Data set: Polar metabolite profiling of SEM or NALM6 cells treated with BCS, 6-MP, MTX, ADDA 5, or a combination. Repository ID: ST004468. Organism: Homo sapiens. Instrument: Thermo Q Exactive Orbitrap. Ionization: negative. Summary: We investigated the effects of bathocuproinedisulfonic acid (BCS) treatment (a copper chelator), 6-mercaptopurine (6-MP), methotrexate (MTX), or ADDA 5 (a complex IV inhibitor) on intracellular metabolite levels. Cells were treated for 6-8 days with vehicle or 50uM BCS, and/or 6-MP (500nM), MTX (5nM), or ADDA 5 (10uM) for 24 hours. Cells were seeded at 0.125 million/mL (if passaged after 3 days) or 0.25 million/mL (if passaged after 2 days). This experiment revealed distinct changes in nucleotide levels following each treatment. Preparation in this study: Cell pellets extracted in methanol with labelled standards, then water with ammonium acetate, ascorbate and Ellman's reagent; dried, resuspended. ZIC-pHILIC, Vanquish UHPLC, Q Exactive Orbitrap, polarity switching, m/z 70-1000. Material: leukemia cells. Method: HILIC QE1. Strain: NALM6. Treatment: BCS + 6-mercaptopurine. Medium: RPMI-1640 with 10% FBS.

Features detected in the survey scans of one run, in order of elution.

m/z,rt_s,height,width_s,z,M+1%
437.030,754,8.2e5,3,1,21
166.015,754,7.6e5,12,1,11
129.031,754,7.4e5,13,-,-
87.009,754,6.8e5,12,-,-
191.020,754,6.7e5,15,-,-
229.959,754,6.5e5,5,1,7
147.030,756,2.6e6,15,1,5
129.019,756,2.4e6,15,1,6
187.966,756,1.1e6,21,-,-
101.025,756,1.1e6,12,1,4
88.004,756,9.8e5,12,-,-
96.970,756,5.6e5,12,-,-
75.009,758,6.1e5,8,-,-
135.030,759,3.2e6,16,-,-
306.986,764,3.3e6,3,1,13
143.976,764,1.5e6,10,1,5
257.982,764,1.4e6,3,1,13
332.063,764,1.2e6,3,1,14
259.985,764,4.8e5,3,-,-
306.986,768,3.5e6,3,1,13
127.004,768,2.9e6,20,-,-
347.026,768,2.3e6,3,1,15
361.042,768,1.9e6,3,1,14
337.042,768,9.8e5,3,-,-
257.982,768,9.6e5,3,1,14
382.966,768,6.3e5,3,1,13
364.991,768,6.2e5,3,1,18
290.968,768,4.4e5,3,1,10
397.017,768,4.4e5,3,1,26
214.985,768,4.4e5,16,-,-
213.982,773,5.4e6,16,-,-
175.025,773,5.2e6,25,1,6
138.020,773,2.1e6,15,1,5
335.017,773,1.9e6,8,1,15
169.992,773,1.8e6,26,-,-
123.999,773,1.2e6,18,1,5
172.958,773,1.1e6,26,-,-
124.017,773,8.9e5,16,-,-
229.977,773,8.3e5,8,1,6
185.987,773,7.4e5,16,-,-
366.971,773,7.0e5,8,-,-
255.233,773,6.0e5,8,1,15
165.041,773,6.0e5,25,-,-
73.017,773,5.9e5,7,-,-
154.948,773,5.7e5,16,-,-
123.009,773,5.2e5,16,-,-
103.004,773,4.8e5,7,-,-
293.176,773,4.5e5,8,-,-
128.035,774,4.2e6,30,1,6
127.004,774,3.8e6,8,1,5
135.030,774,3.6e6,10,1,5
145.014,774,2.0e6,28,1,6
182.010,774,1.8e6,31,1,14
105.019,774,1.6e6,11,1,5
136.041,774,8.4e5,13,1,6
110.025,774,8.4e5,31,-,-
88.004,774,6.4e5,7,-,-
75.009,774,5.2e5,7,-,-
126.020,774,4.9e5,26,-,-
129.031,774,4.8e5,7,-,-
88.988,776,1.6e6,10,-,-
99.009,776,7.4e5,11,-,-
111.009,776,7.3e5,7,1,9
101.025,776,6.2e5,7,-,-
89.025,776,5.9e5,7,-,-
117.019,776,5.0e5,10,-,-
80.965,776,4.7e5,7,-,-
128.035,781,3.8e6,5,-,-
306.986,781,1.5e6,3,1,14
335.017,781,9.9e5,3,-,-
366.971,781,4.6e5,3,-,-
94.981,787,3.6e6,7,-,-
128.035,787,3.5e6,5,1,6
175.025,787,3.1e6,7,-,-
135.030,787,2.9e6,7,-,-
289.021,787,2.7e6,3,-,-
213.982,787,2.5e6,7,-,-
320.063,787,2.0e6,3,1,12
147.030,787,1.8e6,7,-,-
129.020,787,1.7e6,7,-,-
88.988,787,1.6e6,7,-,-
105.019,787,1.5e6,7,-,-
306.986,787,1.5e6,3,1,11
127.004,787,1.4e6,5,1,5
145.014,787,1.3e6,7,-,-
302.052,787,1.3e6,3,-,-
335.017,787,1.2e6,3,1,14
138.020,787,1.2e6,7,-,-
182.010,787,1.1e6,7,-,-
169.992,787,9.8e5,7,-,-
106.996,787,8.8e5,7,-,-
115.004,787,8.0e5,7,-,-
111.009,787,7.9e5,7,-,-
101.025,787,7.8e5,7,-,-
172.958,787,7.1e5,7,-,-
110.025,787,7.1e5,7,-,-
136.040,787,6.6e5,7,-,-
88.004,787,6.5e5,7,-,-
99.009,787,6.4e5,7,-,-
123.999,787,5.8e5,7,-,-
